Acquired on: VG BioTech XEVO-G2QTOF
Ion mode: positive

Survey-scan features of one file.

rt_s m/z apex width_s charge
670 182.191 4.7e2 1 -
670 527.437 4.5e2 4 -
670 591.401 4.1e2 1 -
670 723.463 5.5e2 4 -
670 371.254 5.3e2 3 -
670 444.342 3.8e2 2 -
670 271.188 6.6e2 2 -
670 483.407 3.4e2 1 -
670 400.314 3.2e2 1 -
670 215.127 3.2e2 2 -
670 391.278 3.2e2 1 -
670 635.425 5.9e2 1 -
670 207.159 3.6e2 3 -
670 375.214 5.4e2 1 -
670 487.358 5.2e2 2 -
670 702.536 4.4e2 4 -
670 615.407 3.8e2 0 -
670 400.308 2.8e2 1 -
670 158.096 2.7e2 2 -
671 355.285 6.4e2 4 -
671 273.175 3.1e2 1 -
671 217.107 3.0e2 1 -
671 354.282 4.0e2 2 -
671 1240.541 3.7e2 1 -
671 273.160 2.9e2 1 -
671 615.399 3.6e2 2 -
671 571.454 3.0e2 2 -
671 146.983 4.9e2 1 -
671 171.152 2.8e2 1 -
671 653.264 5.9e2 2 -
671 669.257 5.9e2 2 -
671 1280.483 4.4e2 2 -
671 636.418 3.5e2 1 -
671 643.238 2.9e2 1 -
671 217.103 2.8e2 1 -
671 643.256 5.4e2 1 -
671 637.271 4.1e2 2 1
671 599.406 3.5e2 1 1
671 767.496 3.3e2 1 1
672 487.370 3.3e2 1 -
672 658.515 4.9e2 2 -
672 1281.510 3.8e2 2 -
672 354.287 3.6e2 1 -
672 665.260 5.5e2 2 -
672 146.980 5.4e2 8 -
672 504.339 2.8e2 1 -
672 636.248 2.7e2 1 -
672 394.350 3.2e2 1 -
672 570.465 5.8e2 1 -
672 333.300 2.9e2 1 -
672 170.096 4.6e2 2 -
672 1240.521 3.7e2 2 -
673 273.168 6.6e2 1 -
673 624.274 3.2e2 1 -
673 338.343 2.8e2 2 -
673 483.409 2.7e2 1 -
673 635.419 6.5e2 4 -
673 1280.501 4.4e2 1 -
673 1242.571 2.9e2 1 -
673 245.114 2.8e2 1 -
673 287.161 5.3e2 2 -
673 182.191 4.5e2 1 -
673 355.279 3.8e2 3 -
673 421.356 3.7e2 1 -
673 723.468 4.8e2 4 -
673 170.099 3.5e2 4 -
673 643.257 3.5e2 2 -
673 658.506 3.2e2 2 -
673 460.307 2.7e2 2 1
673 215.126 5.7e2 2 -
673 643.248 5.1e2 1 -
673 548.360 3.0e2 3 -
673 217.105 4.6e2 1 -
673 487.359 3.4e2 4 -
673 487.365 6.0e2 3 -
673 265.257 4.7e2 2 -
673 171.149 4.4e2 5 -
673 371.252 3.9e2 3 1
674 723.456 3.7e2 2 -
674 247.244 3.4e2 2 -
674 289.139 4.4e2 2 -
675 592.385 3.4e2 3 -
675 558.107 3.3e2 2 -
675 660.223 3.8e2 1 -
675 592.395 3.1e2 4 -
675 102.090 2.7e2 2 -
675 623.285 4.5e2 1 -
675 112.086 4.3e2 3 -
675 679.457 3.0e2 1 -
676 537.167 6.8e2 1 -
676 287.165 5.9e2 3 1
676 371.263 3.4e2 3 -
676 592.265 5.3e2 1 -
676 599.406 3.8e2 3 -
676 354.281 3.5e2 1 -
676 444.339 3.0e2 1 -
676 548.366 3.7e2 1 -
676 287.161 6.2e2 1 -
676 443.340 5.9e2 3 -
676 637.271 3.8e2 1 -
676 215.125 5.1e2 1 -
677 355.283 5.6e2 3 -
677 591.258 5.2e2 2 -
677 560.088 3.1e2 2 -
677 592.270 5.0e2 1 -
677 270.281 3.9e2 2 -
677 537.156 3.5e2 1 -
677 443.332 5.7e2 2 -
677 171.148 3.8e2 1 -
677 538.170 4.9e2 1 -
677 355.279 2.9e2 2 -
677 174.128 5.6e2 5 -
677 621.262 5.1e2 1 -
677 526.438 4.7e2 1 -
677 102.128 4.0e2 1 -
677 429.242 3.2e2 1 -
677 283.280 3.1e2 1 -
677 289.141 5.1e2 2 -
678 229.142 6.3e2 9 -
678 139.913 2.9e2 1 -
678 170.096 5.5e2 3 -
678 723.460 4.8e2 1 -
678 338.341 3.7e2 1 -
678 548.359 2.8e2 1 -
678 112.086 6.7e2 1 -
678 217.105 3.7e2 2 -
678 614.477 3.4e2 1 1
678 679.430 5.5e2 1 -
678 570.454 4.8e2 2 1
678 355.286 3.5e2 3 -
678 282.285 5.3e2 1 -
678 680.442 2.9e2 1 1
678 149.024 2.9e2 2 -
679 503.324 4.2e2 1 -
679 723.473 3.6e2 1 -
679 482.407 3.2e2 1 1
679 635.422 4.8e2 1 -
679 399.305 4.7e2 1 -
679 429.232 3.3e2 1 -
679 282.275 3.2e2 1 -
679 591.381 6.2e2 1 -
679 415.292 4.2e2 1 -
679 271.274 3.3e2 1 -
679 723.460 4.7e2 1 -
680 443.341 2.9e2 1 -
680 217.105 5.0e2 1 -
680 139.918 2.8e2 1 -
680 460.317 2.8e2 1 -
680 377.326 2.7e2 1 -
680 231.101 4.1e2 1 -
680 173.078 2.7e2 2 -
681 635.410 6.4e2 4 -
681 233.079 5.4e2 4 -
681 591.389 6.7e2 3 -
681 557.099 3.9e2 1 -
681 287.168 6.4e2 1 1
681 229.140 5.9e2 1 -
681 526.442 3.0e2 1 -
681 215.125 5.1e2 2 -
681 399.312 3.6e2 3 -
681 182.191 5.3e2 11 -
681 479.272 4.2e2 2 -
681 354.288 3.2e2 2 -
681 355.281 3.0e2 1 -
681 233.076 4.3e2 1 -
681 289.141 5.2e2 1 -
681 661.408 4.8e2 2 -
681 416.290 3.1e2 1 -
682 600.417 4.3e2 1 -
682 615.399 2.8e2 1 -
682 130.159 3.2e2 1 -
682 679.442 5.4e2 3 -
682 526.426 3.4e2 3 1
682 570.462 2.8e2 1 -
682 482.410 3.3e2 1 -
682 504.343 2.7e2 1 -
683 158.096 3.0e2 2 -
683 438.378 2.7e2 1 -
683 424.301 5.4e2 2 -
683 385.353 3.2e2 1 -
683 526.443 3.2e2 1 -
683 339.347 6.0e2 3 -
683 229.146 3.2e2 1 -
683 482.406 3.0e2 2 -
683 635.419 3.8e2 1 -
683 723.471 3.4e2 5 -
684 146.981 5.4e2 4 -
684 429.299 3.9e2 1 -
684 171.153 4.2e2 1 -
684 429.249 3.8e2 1 -
684 289.140 5.9e2 1 1
684 429.295 3.8e2 1 -
684 339.341 4.7e2 1 -
684 407.332 3.5e2 1 1
684 182.189 3.2e2 1 -
685 339.356 3.7e2 1 -
685 385.348 2.7e2 1 -
685 112.087 5.1e2 7 -
685 170.097 4.4e2 3 -
685 504.336 2.9e2 0 -
